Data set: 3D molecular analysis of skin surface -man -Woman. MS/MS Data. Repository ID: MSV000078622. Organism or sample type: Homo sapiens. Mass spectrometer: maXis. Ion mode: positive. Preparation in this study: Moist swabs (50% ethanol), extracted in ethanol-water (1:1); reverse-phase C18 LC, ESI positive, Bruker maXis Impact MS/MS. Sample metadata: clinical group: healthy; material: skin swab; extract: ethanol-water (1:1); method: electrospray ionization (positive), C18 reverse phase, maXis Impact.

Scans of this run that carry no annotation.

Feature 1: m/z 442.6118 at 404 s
strong (>30%): 135.0009 173.1325 199.0555 226.9422 240.9095 291.2192 309.2917 310.2787 319.6719 439.9637

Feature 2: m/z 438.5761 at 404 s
strong (>30%): 260.9233 302.9203 323.1357 351.2160 358.1449 397.9335 398.1082 402.2559 421.2110 422.9115

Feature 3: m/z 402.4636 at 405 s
strong (>30%): 135.1281 176.1169 190.0802 276.9931 283.2553 307.6799 309.0112 343.9820 361.1713 365.1528

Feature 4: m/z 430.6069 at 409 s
strong (>30%): 311.2941
medium (5-30%): 111.1155 230.1581 250.9066 253.1747 291.0632 312.2959 345.9336 414.0707 428.3693

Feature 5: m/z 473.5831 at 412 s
strong (>30%): 123.1005 130.9395 165.1698 188.0960 204.9201 243.1657 259.9594 380.8612 383.7441 471.9690

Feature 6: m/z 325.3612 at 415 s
strong (>30%): 125.1291 132.9901 264.1474 267.1996 269.1383 276.9103 285.2786 286.2895 296.1980 307.2264

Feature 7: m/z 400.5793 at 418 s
strong (>30%): 118.0301 233.0771 233.1835 250.8752 311.2900 311.9422 333.8827 334.9161 347.1594 358.1524

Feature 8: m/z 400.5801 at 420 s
strong (>30%): 152.0494 213.0812 220.0324 258.9312 273.1090 286.9295 311.2923 312.2941 315.0003 321.2037

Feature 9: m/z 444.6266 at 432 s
strong (>30%): 135.0010 197.2184 236.8993 264.9243 311.2950 342.0108 359.2495 403.8863 406.2210 437.2305

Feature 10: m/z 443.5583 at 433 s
strong (>30%): 98.8692 134.9961 247.0162 253.2091 288.9212 356.4331 377.2047 440.1802 441.2956 441.7639

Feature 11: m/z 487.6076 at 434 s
strong (>30%): 142.0730 343.0302 378.3495 407.1952 437.1255 445.1621 481.2657 485.1088 485.7888 486.1009

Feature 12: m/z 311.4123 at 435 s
strong (>30%): 111.9453 176.9442 225.1440 235.8220 237.1040 251.1205 255.9585 309.1249
medium (5-30%): 168.1368 290.7946

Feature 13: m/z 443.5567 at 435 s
strong (>30%): 90.9827 114.9825 133.0864 233.0678 252.8704 308.9724 311.2869 340.6793 378.3650 402.9462

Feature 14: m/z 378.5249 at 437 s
strong (>30%): 134.9986 171.1225 212.7532 217.0908 259.9248 296.7943 305.8783 311.0154 338.1761 355.8442

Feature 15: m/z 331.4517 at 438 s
strong (>30%): 109.1007 113.1297 239.2366 313.2674
medium (5-30%): 123.1120 137.1387 227.8787 272.1269 273.1389 273.2178

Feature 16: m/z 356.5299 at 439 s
strong (>30%): 338.3407
medium (5-30%): 89.0403 197.0450 289.6830 314.2867 322.2421 322.3113 331.3061 354.2692 354.3236

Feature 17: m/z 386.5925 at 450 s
strong (>30%): 258.1757 338.3949 368.3878
medium (5-30%): 339.3510 346.1771 350.3717 365.2473 369.3929 384.1265 384.2056

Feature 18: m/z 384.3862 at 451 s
strong (>30%): 228.9699 247.0194 272.0679 313.0043 338.3319 340.3086 344.1664 349.0042 367.1591 368.3903

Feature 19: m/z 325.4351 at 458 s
strong (>30%): 258.2497 267.1473 285.2703 300.1976 323.1252
medium (5-30%): 134.9986 321.9316

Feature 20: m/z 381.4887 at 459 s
strong (>30%): 129.9287 202.9913 219.9381 229.1089 272.8824 336.3235 354.1236 379.1790 379.2100 379.3340

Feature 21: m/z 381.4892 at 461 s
strong (>30%): 158.1929 224.8880 235.0624 335.0988 336.2289 337.1709 357.2987 363.2927 379.1638 379.2762

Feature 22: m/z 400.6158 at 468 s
strong (>30%): 224.1575 263.0558 352.3138 352.9415 364.6593 380.3930 382.4065 383.4043 398.2081 398.2995

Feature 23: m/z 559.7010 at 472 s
strong (>30%): 130.0352 133.0843 276.1593 282.2972 353.2927 473.2205 536.2504 544.1467 554.5337 558.0068

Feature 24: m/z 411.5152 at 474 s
strong (>30%): 117.8681 296.8974 347.0222 353.1952 366.9726 369.2097 394.3944 409.1736 409.2138 409.4755

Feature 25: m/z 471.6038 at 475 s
strong (>30%): 225.9455 256.1247 270.9688 358.9479 380.6996 395.4532 406.3312 461.7897 469.2548 469.3792

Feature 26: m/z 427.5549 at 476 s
strong (>30%): 184.8904 209.1525 211.1341 226.9516 292.8417 311.2878 312.1889 323.2401 392.4637 425.2790

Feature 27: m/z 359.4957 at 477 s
strong (>30%): 108.1386 341.3025 357.2837
medium (5-30%): 151.0918 159.9722 191.1794 267.2670 342.3181 343.3187 357.2198

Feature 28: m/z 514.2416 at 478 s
strong (>30%): 188.1048 298.1706 355.2590 376.9350 381.3014 385.2163 445.9564 446.8692 447.8985 495.3631

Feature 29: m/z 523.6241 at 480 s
strong (>30%): 260.9460 347.8644 408.8720 411.6731 447.3277 482.1575 499.2991 499.9796 521.2915 521.3425

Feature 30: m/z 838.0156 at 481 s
strong (>30%): 226.9516 269.1776 430.9087 453.1081 466.3077 483.2028 566.8946 571.0698 786.7302 804.0987

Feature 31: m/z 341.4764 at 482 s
strong (>30%): 123.1209 135.0034 169.1917 249.2486 285.2779 289.1047 319.1818 321.2434 339.2788 339.3127

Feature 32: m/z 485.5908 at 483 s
strong (>30%): 125.0337 171.1149 213.0961 367.3546 381.3095 429.3818 443.2701 465.2401 483.3716 483.4041

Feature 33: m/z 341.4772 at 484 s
strong (>30%): 135.0009 169.1891 176.9365 263.1361 265.2773 281.1748 299.9286 300.2492 301.1636 339.2808

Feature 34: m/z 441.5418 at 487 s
strong (>30%): 212.0452 226.9569 238.9521 243.1225 248.2060 303.2663 346.9551 357.2074 373.2231 386.6696

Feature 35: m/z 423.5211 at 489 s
strong (>30%): 78.9937 155.0326 216.9205 260.9456 264.7749 288.9382 353.2567 365.1526 367.1896 382.3026

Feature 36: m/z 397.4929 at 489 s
strong (>30%): 147.1190 192.0631 243.9440 246.1477 272.1265 300.1800 318.7581 395.1675 395.2150 395.3606

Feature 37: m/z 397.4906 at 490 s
strong (>30%): 141.1640 148.1153 165.0885 232.2094 243.9273 245.9140 251.0422 278.9341 329.0938 359.2457

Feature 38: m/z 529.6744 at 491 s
strong (>30%): 271.1494 311.2855 329.2523 373.6967 386.0717 403.4062 407.9831 429.9420 502.3983 503.3487

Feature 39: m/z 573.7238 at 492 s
strong (>30%): 216.0630 337.0682 427.3098 496.1739 506.8997 535.7092 536.5667 553.4564 571.4189 571.8635

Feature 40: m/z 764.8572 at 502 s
strong (>30%): 730.4743 730.9796
medium (5-30%): 293.0934 430.9166 582.7306 720.5612 731.4818 746.4656 761.4852 762.0619

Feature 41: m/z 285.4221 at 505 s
strong (>30%): 103.0759 109.1005 117.0927 127.1470 159.1399 171.1379 173.1507 182.1029 209.1174 247.2364

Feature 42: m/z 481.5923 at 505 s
strong (>30%): 400.1791 403.8851 424.4799 424.7055 435.2265 441.2986 473.2025 479.2208 479.3431 479.9703

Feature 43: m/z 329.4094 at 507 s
strong (>30%): 209.1143 243.2309 260.9453 261.1349 268.2731 285.2797 286.2896 309.1714 314.2725 327.1752

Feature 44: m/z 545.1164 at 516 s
strong (>30%): 270.9759 510.3450 510.8448 511.3475 511.8432 543.3867
medium (5-30%): 412.8488 474.9405 488.3378 509.3129

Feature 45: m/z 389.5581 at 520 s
strong (>30%): 117.0911 127.1482 141.1628 149.0280 167.0347 255.2678 255.3035 256.2645 313.3195 387.2260

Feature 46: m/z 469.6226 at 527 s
strong (>30%): 226.9569 265.9571 265.9838 284.9876 310.3834 382.7707 431.1677 467.2306 467.3209 467.8157

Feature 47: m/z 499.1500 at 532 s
strong (>30%): 226.9502
medium (5-30%): 227.9550 263.9472 265.9618 294.9370 310.8962 362.9512 411.9681 427.3101 468.2990

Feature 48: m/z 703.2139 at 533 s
strong (>30%): 226.9506 430.9178 566.8870
medium (5-30%): 270.9780 537.9039 648.8727 681.7485 683.8491 695.4286 701.3945

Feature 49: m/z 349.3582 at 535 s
strong (>30%): 264.9601 290.1171 309.1936 341.2644 347.1291 347.1630 347.2267
medium (5-30%): 237.1077 339.9608

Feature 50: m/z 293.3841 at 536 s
strong (>30%): 158.9623 160.1323 226.9470
medium (5-30%): 140.1046 161.1396 172.8476 211.9502 250.0408 291.1352 291.2264

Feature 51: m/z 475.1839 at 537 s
strong (>30%): 270.9736
medium (5-30%): 135.0065 156.9491 200.9527 206.9799 226.9457 337.9205 385.1777 472.3936 473.3453

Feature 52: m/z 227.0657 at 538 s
strong (>30%): 158.9619
medium (5-30%): 100.9717 104.1007 156.9689 158.0927 184.0849 193.1570 198.1080 204.0075 214.0352

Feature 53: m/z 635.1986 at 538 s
strong (>30%): 226.9495 258.7234 362.9276 381.3248 430.9102 431.9097 498.8972 601.8879 624.7968 633.4253

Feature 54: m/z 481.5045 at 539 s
strong (>30%): 207.0226 269.2004 278.9142 328.1235 345.9042 380.3928 441.2674 461.3536 479.0048 479.3718

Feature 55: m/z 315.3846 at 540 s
strong (>30%): 125.0222 145.0340 179.1746 184.8981 238.8723 241.1472 266.9845 270.1638 313.1169 313.2719

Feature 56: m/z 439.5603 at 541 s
strong (>30%): 135.0047 231.0884 301.1564 306.8844 312.1704 314.9999 358.2764 425.2386 437.1922 437.2341

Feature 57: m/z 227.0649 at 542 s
strong (>30%): 158.9619
medium (5-30%): 93.9252 97.9376 170.0828 172.0946 183.0951 184.9874 211.1210 225.1352 227.0670

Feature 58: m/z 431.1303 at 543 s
strong (>30%): 226.9503
medium (5-30%): 158.9645 160.0273 212.2395 294.9365 315.0742 362.9250 429.1747 429.3187 429.3849

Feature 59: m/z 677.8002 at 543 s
strong (>30%): 346.6700 380.2253 406.9480 474.9373 528.4251 552.4265 653.5539 656.6708 660.5569 675.4639

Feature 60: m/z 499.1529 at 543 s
strong (>30%): 226.9481 362.9234
medium (5-30%): 142.9424 158.9668 197.9789 347.1741 430.3379 451.8965 496.3019 497.2508

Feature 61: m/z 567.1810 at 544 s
strong (>30%): 150.1271 158.9656 226.9516 294.9377 310.3156 362.9272 362.9680 421.8894 430.9148 534.3013

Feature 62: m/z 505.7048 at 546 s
strong (>30%): 115.0810 116.0778 117.0962 134.9988 198.2258 255.2657 437.2267 475.3141 502.3724 503.3897

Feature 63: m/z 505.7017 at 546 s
strong (>30%): 127.1473 191.8679 200.9547 252.8807 255.2658 313.3099 371.3508 439.2511 503.2380 503.3155

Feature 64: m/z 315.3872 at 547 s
strong (>30%): 107.0756 124.8891 242.2491 255.1736 275.1455 288.2730 302.9521 313.2081

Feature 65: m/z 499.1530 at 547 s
strong (>30%): 226.9501 362.9244
medium (5-30%): 156.9491 174.1292 187.8458 227.9540 270.9763 294.9054 496.3297 496.8083

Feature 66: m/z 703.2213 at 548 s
strong (>30%): 226.9504 270.9780 430.9150 498.8906 566.8888
medium (5-30%): 162.0475 537.2031 635.8615 684.1516 699.4650

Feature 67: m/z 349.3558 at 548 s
strong (>30%): 218.1741 222.1391 300.8946 301.1949 305.1133 346.1484 347.0819 347.1315 347.1746
medium (5-30%): 239.1772

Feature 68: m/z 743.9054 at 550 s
strong (>30%): 129.9885 226.9511 226.9721 270.9764 271.9821 294.9969 474.9363 536.9302 542.9212 698.4591

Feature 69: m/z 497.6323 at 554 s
strong (>30%): 226.9500 362.9225
medium (5-30%): 85.8658 158.9606 188.0988 294.9418 370.4525 433.2025 495.2664 495.3706

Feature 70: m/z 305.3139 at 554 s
strong (>30%): 107.9665 117.0526 231.0820 255.0104 259.0522 266.7012 302.7573 303.1070 303.1475
medium (5-30%): 262.8064

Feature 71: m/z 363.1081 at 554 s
strong (>30%): 158.9631 226.9504
medium (5-30%): 88.9950 99.9523 228.0522 229.9612 267.0393 361.1078 361.1526 361.2386

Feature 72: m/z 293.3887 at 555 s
strong (>30%): 160.1320 161.1332
medium (5-30%): 80.9938 107.9933 140.0993 141.1162 158.9600 159.9690 226.9495 273.2163

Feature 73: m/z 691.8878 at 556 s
strong (>30%): 158.9715 218.9234 226.9543 270.9747 273.0524 361.2250 559.9336 663.6736 674.9525 688.4549

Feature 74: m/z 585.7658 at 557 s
strong (>30%): 135.0008 170.0594 227.2059 270.9788 283.2638 311.9209 314.9964 518.1925 557.9353 583.3468

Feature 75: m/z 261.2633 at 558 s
strong (>30%): 80.9421 143.8292 250.7585 257.0712 259.0754 259.1086
medium (5-30%): 133.1784 259.7580

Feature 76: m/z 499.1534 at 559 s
strong (>30%): 158.9619 226.9510 362.9269 430.9111
medium (5-30%): 116.9754 227.9896 340.8083 496.8307 497.3573 497.3825

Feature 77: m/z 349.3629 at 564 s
strong (>30%): 211.1940 218.1646 281.3377 281.9889 307.0235 311.1724 330.1982 335.1303 347.0919 347.1296

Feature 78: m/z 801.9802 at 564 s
strong (>30%): 134.8989 226.9517 362.9215 474.9305 566.8835 756.5054 773.4559 794.1340 799.6002 800.2465

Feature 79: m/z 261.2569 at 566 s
strong (>30%): 103.9928 135.8272 176.1429 183.7928 186.0142 214.1160 244.3027 259.0379 259.0768 259.1099

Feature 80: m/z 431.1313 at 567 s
strong (>30%): 226.9510
medium (5-30%): 154.9855 158.9592 227.9532 245.1154 293.8156 310.9693 320.8575 428.3299 428.3835

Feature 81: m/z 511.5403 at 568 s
strong (>30%): 107.9729 142.9388 243.1259 309.0181 338.9520 441.2793 487.9022 508.5718 509.3321 509.4265

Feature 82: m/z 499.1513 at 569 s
strong (>30%): 226.9509 362.9195
medium (5-30%): 158.9631 212.9824 215.8406 294.9356 365.1908 386.0013 430.9116 497.4138

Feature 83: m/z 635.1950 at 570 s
strong (>30%): 158.9642 226.9512 362.9251 498.9001 566.8867
medium (5-30%): 163.0495 166.9806 363.9258 430.9120 633.3185

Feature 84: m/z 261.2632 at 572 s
strong (>30%): 81.9567 124.8912 159.1954 166.9370 185.1934 229.1661 259.0793 259.1143 259.1460

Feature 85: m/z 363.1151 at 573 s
strong (>30%): 226.9469
medium (5-30%): 142.8236 158.9641 159.9669 175.2176 196.7853 226.7714 227.9505 294.9370 361.1310

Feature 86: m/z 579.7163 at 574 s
strong (>30%): 135.0031 174.0212 184.8900 190.7803 214.0814 242.9211 362.9203 430.9071 498.4187 578.1374

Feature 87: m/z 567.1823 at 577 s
strong (>30%): 226.9503 294.9358 362.9272 430.9120
medium (5-30%): 158.9637 295.9383 362.9857 363.0767 498.9042 564.3661

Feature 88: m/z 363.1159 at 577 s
strong (>30%): 158.9639 226.9512
medium (5-30%): 83.9484 160.9780 184.1688 227.9480 228.9555 229.2085 361.1534 361.1985

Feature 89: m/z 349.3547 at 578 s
strong (>30%): 88.0835 136.0224 160.1331 218.1709 280.2714 282.9426 297.1199 306.0626 310.3874 347.1743

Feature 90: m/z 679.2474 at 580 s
strong (>30%): 135.0022 158.9619 226.9493 270.9753 271.0150 430.9191 542.9218 610.9241 642.9306 677.4525

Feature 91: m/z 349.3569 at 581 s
strong (>30%): 97.0106 99.0951 142.0187 178.8235 210.9403 218.1888 281.1750 281.9497 286.7444 347.1635

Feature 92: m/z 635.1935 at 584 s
strong (>30%): 226.9483 362.9234 430.9136
medium (5-30%): 158.9656 294.9431 415.4485 423.3088 600.9407 604.4726 633.4149

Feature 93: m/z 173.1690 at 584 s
strong (>30%): 107.9605 144.0820 158.1001 159.0949 160.1080 171.0913 171.1199
medium (5-30%): 82.9595 173.1719

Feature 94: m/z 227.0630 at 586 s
strong (>30%): 139.9963 145.0774 158.9651 195.0866
medium (5-30%): 106.0629 121.0914 185.1096 196.1023 197.1067 198.1081

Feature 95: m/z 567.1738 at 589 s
strong (>30%): 430.9099
medium (5-30%): 158.9648 226.9496 294.9365 362.9222 431.9173 498.8958 536.2705 564.9267 565.2975

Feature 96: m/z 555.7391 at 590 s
strong (>30%): 126.0254 226.9504 265.9515 335.1927 362.8444 362.9240 391.1983 406.9464 552.3983 553.2902

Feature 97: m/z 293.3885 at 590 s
strong (>30%): 158.9630 160.1303 161.1377
medium (5-30%): 116.1097 142.1205 157.9823 158.9868 226.9469 252.0485 291.1604

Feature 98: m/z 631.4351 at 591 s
strong (>30%): 135.0033 158.9655 184.8984 215.7970 226.9499 294.9432 302.8548 362.9255 430.9169 631.4376

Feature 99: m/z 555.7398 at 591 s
strong (>30%): 134.9997 217.1144 242.9183 265.9650 283.2509 362.9322 421.4973 467.1457 485.2385 553.3771

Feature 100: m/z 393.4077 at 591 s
strong (>30%): 158.9620 158.9971 160.9728 211.1108 255.9368 324.8983 337.3424 391.1850
medium (5-30%): 257.9781
